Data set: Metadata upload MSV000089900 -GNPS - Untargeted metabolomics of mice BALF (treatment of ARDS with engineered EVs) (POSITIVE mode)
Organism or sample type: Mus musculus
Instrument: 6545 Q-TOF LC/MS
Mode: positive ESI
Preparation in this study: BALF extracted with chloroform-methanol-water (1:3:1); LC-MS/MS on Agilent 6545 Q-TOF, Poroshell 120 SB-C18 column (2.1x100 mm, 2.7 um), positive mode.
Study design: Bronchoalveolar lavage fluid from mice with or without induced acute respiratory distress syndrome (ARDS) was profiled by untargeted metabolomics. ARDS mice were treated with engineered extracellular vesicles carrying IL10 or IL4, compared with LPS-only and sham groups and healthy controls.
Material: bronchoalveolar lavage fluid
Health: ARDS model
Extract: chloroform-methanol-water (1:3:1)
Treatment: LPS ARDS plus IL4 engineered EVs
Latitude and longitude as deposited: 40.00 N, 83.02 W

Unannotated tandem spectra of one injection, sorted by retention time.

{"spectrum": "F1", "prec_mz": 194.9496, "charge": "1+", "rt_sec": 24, "m_z": [84.959, 119.954, 122.969, 130.950, 132.922, 136.044, 138.963, 147.004, 148.955, 149.005, 150.963, 156.959, 158.970, 176.982], "height": [999, 82, 44, 71, 64, 60, 82, 112, 93, 44, 442, 47, 123, 108]}

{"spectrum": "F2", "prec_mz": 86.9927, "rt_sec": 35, "m_z": [68.982, 86.992], "height": [961, 999]}

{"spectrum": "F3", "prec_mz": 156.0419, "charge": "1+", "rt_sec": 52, "m_z": [65.058, 68.974, 80.992, 84.958, 96.967, 97.043, 110.970, 112.050, 120.953, 123.961, 125.962, 128.959, 134.915, 156.038], "height": [136, 170, 293, 355, 595, 95, 93, 531, 622, 999, 297, 576, 335, 600]}

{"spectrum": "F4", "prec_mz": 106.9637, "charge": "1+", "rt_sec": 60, "m_z": [56.934, 59.007, 59.030, 60.985, 70.979, 75.002, 75.024, 78.983, 78.997, 88.952, 88.989, 89.017, 93.012, 97.960], "height": [72, 474, 95, 499, 381, 524, 74, 146, 132, 999, 162, 226, 107, 150]}

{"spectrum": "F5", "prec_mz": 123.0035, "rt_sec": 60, "m_z": [85.942, 86.964, 86.992, 95.006, 105.002, 123.003], "height": [42, 101, 252, 453, 176, 999]}

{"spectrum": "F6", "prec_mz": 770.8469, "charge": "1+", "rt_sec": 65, "m_z": [90.976, 158.961, 226.950, 294.936, 362.924, 430.913, 498.896], "height": [108, 106, 999, 99, 338, 222, 94]}

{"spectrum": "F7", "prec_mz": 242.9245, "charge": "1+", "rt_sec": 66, "m_z": [90.973, 106.951, 176.289], "height": [114, 999, 225]}

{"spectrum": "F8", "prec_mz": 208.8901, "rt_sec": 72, "m_z": [73.045, 80.949, 82.944, 208.889], "height": [33, 301, 402, 999]}

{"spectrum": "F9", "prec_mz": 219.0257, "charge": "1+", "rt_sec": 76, "m_z": [67.897, 100.918, 108.745, 120.965, 121.377, 179.700], "height": [104, 168, 91, 999, 148, 455]}

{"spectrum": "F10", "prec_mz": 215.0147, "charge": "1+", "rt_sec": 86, "m_z": [96.919, 105.179, 136.933, 215.013], "height": [786, 153, 726, 999]}

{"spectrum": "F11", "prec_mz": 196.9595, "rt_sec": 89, "m_z": [80.948, 98.983, 196.961], "height": [999, 761, 470]}

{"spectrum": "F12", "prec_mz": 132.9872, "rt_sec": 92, "m_z": [68.983, 87.042, 88.912, 88.967, 88.987, 89.970, 91.058, 101.010, 114.988, 132.986], "height": [43, 77, 19, 44, 15, 8, 38, 71, 45, 999]}

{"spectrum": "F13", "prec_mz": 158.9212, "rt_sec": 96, "m_z": [61.039, 141.101, 158.920], "height": [169, 32, 999]}

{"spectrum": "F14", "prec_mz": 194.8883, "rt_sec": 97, "m_z": [121.917, 176.935, 194.890], "height": [37, 70, 999]}

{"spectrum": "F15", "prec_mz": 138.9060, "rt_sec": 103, "m_z": [80.947, 138.906], "height": [999, 613]}

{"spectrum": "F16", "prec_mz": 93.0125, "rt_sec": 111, "m_z": [69.986, 74.930, 75.001, 90.998, 91.018, 93.012], "height": [24, 198, 252, 122, 22, 999]}

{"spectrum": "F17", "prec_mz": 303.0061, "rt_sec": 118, "m_z": [80.945, 135.000, 194.961, 212.976, 230.984, 257.000, 264.914, 265.012, 266.890, 266.910, 284.963, 285.001, 286.022, 303.007], "height": [67, 77, 54, 146, 261, 85, 22, 74, 29, 17, 19, 46, 21, 999]}

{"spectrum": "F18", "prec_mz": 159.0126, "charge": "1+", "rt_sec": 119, "m_z": [56.964, 68.982, 69.018, 80.948, 80.973, 86.993, 98.983, 112.963, 113.008, 128.985, 129.983, 136.931], "height": [216, 505, 110, 61, 110, 110, 139, 41, 999, 82, 69, 623]}

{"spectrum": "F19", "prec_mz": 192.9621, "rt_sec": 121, "m_z": [80.946, 121.010, 128.981, 135.002, 147.022, 161.004, 165.032, 174.991, 192.962], "height": [109, 42, 83, 999, 65, 122, 60, 622, 805]}

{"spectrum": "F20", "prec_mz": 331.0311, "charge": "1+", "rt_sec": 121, "m_z": [96.922, 113.019, 150.981, 168.978, 180.912, 213.934, 219.015, 220.886, 240.848, 240.912, 240.990, 256.956, 258.924, 266.874], "height": [484, 673, 433, 649, 519, 387, 796, 692, 561, 999, 966, 344, 361, 402]}

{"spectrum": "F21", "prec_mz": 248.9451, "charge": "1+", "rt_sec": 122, "m_z": [82.941, 101.002, 113.005, 129.032, 135.001, 136.893, 137.003, 157.032, 158.912, 174.910, 175.050, 176.897, 198.924, 222.941], "height": [234, 122, 407, 43, 378, 95, 59, 999, 408, 50, 287, 303, 142, 69]}

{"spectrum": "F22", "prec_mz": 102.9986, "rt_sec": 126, "m_z": [84.959, 103.001], "height": [999, 177]}

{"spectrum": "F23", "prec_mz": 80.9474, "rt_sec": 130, "m_z": [63.006, 80.948], "height": [14, 999]}

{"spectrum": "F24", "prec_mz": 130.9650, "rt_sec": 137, "m_z": [84.959, 102.996, 118.940, 130.965], "height": [999, 83, 41, 328]}

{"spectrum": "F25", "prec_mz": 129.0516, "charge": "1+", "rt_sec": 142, "m_z": [68.997, 74.931, 83.008, 96.894, 129.049], "height": [999, 130, 108, 47, 116]}

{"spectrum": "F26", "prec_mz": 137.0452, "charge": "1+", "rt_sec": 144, "m_z": [56.964, 60.949, 84.962, 88.997, 94.036, 104.927, 105.933, 118.920, 119.011, 119.034, 137.046], "height": [71, 62, 34, 57, 102, 60, 47, 828, 88, 93, 999]}

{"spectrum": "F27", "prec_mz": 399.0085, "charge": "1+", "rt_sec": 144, "m_z": [65.968, 84.957, 124.991, 126.973, 168.979, 186.991, 206.981, 230.982, 267.002, 293.020, 319.002, 330.904, 352.916, 381.026], "height": [142, 149, 332, 97, 106, 190, 999, 123, 208, 306, 138, 93, 125, 96]}

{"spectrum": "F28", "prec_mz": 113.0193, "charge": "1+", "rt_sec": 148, "m_z": [56.964, 58.952, 62.948, 70.024, 71.063, 75.002, 76.927, 76.961, 76.998, 81.053, 84.960, 94.970, 95.007, 110.974], "height": [125, 306, 487, 108, 261, 999, 927, 108, 361, 248, 449, 195, 232, 256]}

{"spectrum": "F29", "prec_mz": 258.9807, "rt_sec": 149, "m_z": [130.048, 136.930, 154.965, 155.013, 164.923, 212.928, 213.995, 222.882, 222.970, 224.928, 226.910, 226.985, 237.975, 258.979], "height": [139, 96, 168, 86, 51, 238, 48, 36, 74, 217, 65, 76, 138, 999]}

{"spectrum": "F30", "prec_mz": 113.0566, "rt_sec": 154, "m_z": [56.940, 56.955, 68.982, 72.934, 75.000, 76.976, 84.956, 85.087, 94.937, 94.974, 94.986, 95.009, 96.008, 113.055], "height": [212, 30, 132, 237, 89, 232, 64, 23, 140, 271, 104, 307, 54, 999]}

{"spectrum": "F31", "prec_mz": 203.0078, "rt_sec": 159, "m_z": [135.001, 156.958, 164.929, 164.968, 165.075, 170.917, 170.988, 184.908, 185.003, 203.008], "height": [26, 37, 44, 20, 11, 19, 64, 22, 208, 999]}

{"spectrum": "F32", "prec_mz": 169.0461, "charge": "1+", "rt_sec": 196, "m_z": [88.996, 90.948, 95.007, 108.970, 118.921, 119.008, 122.951, 136.931, 140.949, 163.966], "height": [59, 76, 51, 71, 603, 307, 124, 999, 50, 41]}

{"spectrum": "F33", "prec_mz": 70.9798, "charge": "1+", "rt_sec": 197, "m_z": [53.446, 70.979], "height": [95, 999]}

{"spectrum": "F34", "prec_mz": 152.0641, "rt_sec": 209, "m_z": [61.038, 79.056, 84.956, 89.995, 134.056, 134.084, 135.061], "height": [332, 140, 161, 380, 999, 64, 338]}

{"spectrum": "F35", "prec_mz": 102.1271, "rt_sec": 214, "m_z": [58.017, 60.078, 69.982, 74.012, 84.960, 102.128], "height": [57, 56, 558, 68, 855, 999]}

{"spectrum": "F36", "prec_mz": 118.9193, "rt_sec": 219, "m_z": [68.983, 86.956, 90.902, 101.008, 118.921], "height": [77, 118, 100, 999, 412]}

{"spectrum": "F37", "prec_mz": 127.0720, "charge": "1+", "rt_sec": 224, "m_z": [60.987, 62.979, 64.996, 75.003, 76.927, 76.998, 79.014, 84.960, 94.973, 95.007, 99.043, 107.007, 109.027, 127.070], "height": [312, 201, 245, 341, 411, 674, 688, 323, 102, 999, 161, 191, 556, 244]}

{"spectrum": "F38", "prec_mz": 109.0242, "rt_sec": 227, "m_z": [58.953, 76.927, 76.995, 79.014, 80.945, 90.979, 95.008, 109.023], "height": [55, 282, 92, 356, 98, 563, 40, 999]}

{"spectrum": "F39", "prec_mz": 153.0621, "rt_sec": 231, "m_z": [88.953, 93.013, 108.992, 116.988, 120.979, 121.006, 124.948, 134.954, 134.993, 135.019, 135.031, 136.037, 136.928, 153.064], "height": [75, 54, 100, 230, 70, 80, 67, 110, 50, 132, 90, 77, 109, 999]}

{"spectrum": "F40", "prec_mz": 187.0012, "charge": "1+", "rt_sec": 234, "m_z": [73.010, 80.948, 108.921, 118.921, 124.964, 127.035, 127.087, 129.930, 136.931, 137.009, 138.979, 154.945, 168.946, 168.988], "height": [56, 94, 59, 226, 77, 54, 54, 60, 999, 80, 145, 75, 53, 165]}

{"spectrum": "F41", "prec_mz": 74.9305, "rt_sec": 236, "m_z": [72.936, 74.930], "height": [101, 999]}

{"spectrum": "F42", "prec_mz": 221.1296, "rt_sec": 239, "m_z": [84.958, 152.902, 184.939, 185.002, 188.878, 188.900, 188.937, 188.990, 202.842, 202.873, 202.969, 202.998, 206.949, 221.130], "height": [71, 27, 31, 65, 29, 40, 92, 26, 27, 42, 31, 19, 57, 999]}

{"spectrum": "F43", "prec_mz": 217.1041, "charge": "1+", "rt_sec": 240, "m_z": [61.040, 74.056, 120.973, 138.964, 152.978, 156.950, 166.960, 166.998, 168.960, 181.006, 184.955, 198.931, 200.143, 217.102], "height": [416, 286, 303, 498, 245, 249, 390, 460, 248, 280, 411, 401, 551, 999]}

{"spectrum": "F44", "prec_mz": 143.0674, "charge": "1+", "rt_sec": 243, "m_z": [74.930, 78.921, 83.007, 89.017, 92.900, 92.967, 94.983, 110.979], "height": [281, 136, 420, 77, 341, 424, 328, 999]}

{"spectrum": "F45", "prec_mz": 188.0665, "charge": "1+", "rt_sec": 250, "m_z": [79.011, 84.962, 85.942, 86.062, 87.963, 126.945, 137.912, 143.107, 152.902, 152.989, 169.882, 182.877, 182.900, 188.067], "height": [185, 148, 174, 350, 477, 295, 999, 747, 350, 606, 230, 461, 83, 104]}

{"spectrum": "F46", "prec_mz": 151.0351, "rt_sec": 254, "m_z": [55.013, 73.002, 118.947, 118.988, 123.014, 123.149, 132.890, 132.902, 132.958, 133.023, 134.122, 151.035], "height": [56, 21, 14, 170, 50, 14, 56, 34, 27, 213, 14, 999]}

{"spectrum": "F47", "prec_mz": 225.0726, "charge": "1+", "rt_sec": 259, "m_z": [58.066, 69.034, 84.960, 159.902, 160.939, 164.979, 168.933, 174.933, 174.960, 188.947, 192.936, 195.004, 206.900, 225.071], "height": [456, 332, 999, 538, 637, 705, 208, 199, 213, 199, 561, 227, 420, 365]}

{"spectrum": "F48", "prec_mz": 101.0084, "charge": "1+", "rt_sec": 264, "m_z": [57.018, 68.982, 72.936], "height": [122, 999, 102]}

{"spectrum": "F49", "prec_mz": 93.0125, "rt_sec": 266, "m_z": [60.987, 64.952, 74.930, 75.002, 79.042, 83.987, 84.959, 90.997, 93.012], "height": [20, 42, 46, 44, 32, 13, 15, 45, 999]}

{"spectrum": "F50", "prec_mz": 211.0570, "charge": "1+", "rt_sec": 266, "m_z": [78.038, 83.059, 84.959, 91.053, 111.041, 128.945, 138.927, 143.942, 174.108, 178.950, 182.923, 192.922, 205.874, 211.059], "height": [309, 210, 999, 216, 405, 149, 377, 433, 390, 326, 147, 151, 300, 162]}

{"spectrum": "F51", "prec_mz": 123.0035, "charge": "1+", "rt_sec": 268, "m_z": [58.953, 60.987, 62.979, 64.999, 75.001, 76.996, 78.983, 90.903, 90.979, 92.941, 92.991, 95.009, 106.959], "height": [619, 133, 71, 237, 78, 142, 98, 999, 487, 49, 200, 213, 104]}

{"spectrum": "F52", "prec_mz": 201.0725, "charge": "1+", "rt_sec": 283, "m_z": [74.060, 80.949, 112.075, 118.920, 122.948, 136.931, 140.100, 140.999, 141.090, 154.970, 164.933, 168.959, 198.074, 201.072], "height": [412, 32, 93, 89, 109, 279, 73, 58, 65, 68, 162, 141, 33, 999]}

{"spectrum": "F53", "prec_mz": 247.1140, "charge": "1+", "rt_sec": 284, "m_z": [84.958, 88.037, 129.036, 136.928, 151.916, 152.861, 156.016, 173.065, 175.125, 196.983, 210.903, 215.089, 228.938, 247.115], "height": [262, 145, 105, 350, 150, 129, 140, 153, 150, 197, 155, 999, 128, 568]}

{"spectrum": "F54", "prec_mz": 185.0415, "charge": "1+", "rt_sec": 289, "m_z": [88.956, 95.083, 120.953, 121.062, 122.964, 135.015, 136.930, 136.984, 148.956, 152.900, 152.983, 166.944, 166.994, 183.029], "height": [146, 227, 420, 161, 259, 142, 273, 624, 117, 281, 314, 170, 999, 205]}

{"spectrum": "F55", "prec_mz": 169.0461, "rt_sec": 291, "m_z": [98.973, 129.993, 132.958, 133.032, 134.939, 136.930, 137.019, 141.002, 150.990, 151.033, 169.046], "height": [44, 43, 56, 79, 60, 999, 56, 41, 72, 432, 570]}

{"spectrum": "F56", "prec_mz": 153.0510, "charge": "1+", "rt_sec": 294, "m_z": [60.987, 70.978, 74.930, 84.960, 88.952, 90.993, 93.013, 102.940, 103.008, 104.955, 120.953, 122.967, 136.930, 148.959], "height": [134, 152, 164, 337, 999, 96, 117, 277, 194, 123, 244, 218, 337, 100]}

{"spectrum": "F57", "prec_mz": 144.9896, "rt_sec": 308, "m_z": [55.980, 81.959, 84.959, 88.952, 98.986, 101.006, 112.974, 112.989, 126.964, 126.992, 128.934, 130.957, 135.984, 144.991], "height": [61, 55, 345, 178, 183, 186, 46, 37, 157, 63, 136, 76, 65, 999]}

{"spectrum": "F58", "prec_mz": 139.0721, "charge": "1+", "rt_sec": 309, "m_z": [59.008, 62.928, 62.957, 74.930, 75.001, 81.046, 84.960, 88.953, 88.980, 106.955, 107.030, 118.917, 120.953, 121.046], "height": [139, 86, 51, 999, 107, 46, 77, 268, 75, 158, 175, 77, 371, 91]}

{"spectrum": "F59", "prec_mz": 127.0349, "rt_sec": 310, "m_z": [67.049, 76.995, 84.958, 90.976, 95.008, 108.952, 109.023, 117.925, 118.920, 127.034], "height": [44, 41, 31, 22, 69, 144, 301, 55, 51, 999]}

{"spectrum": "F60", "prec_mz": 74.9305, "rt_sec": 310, "m_z": [57.665, 60.984, 74.931], "height": [18, 36, 999]}
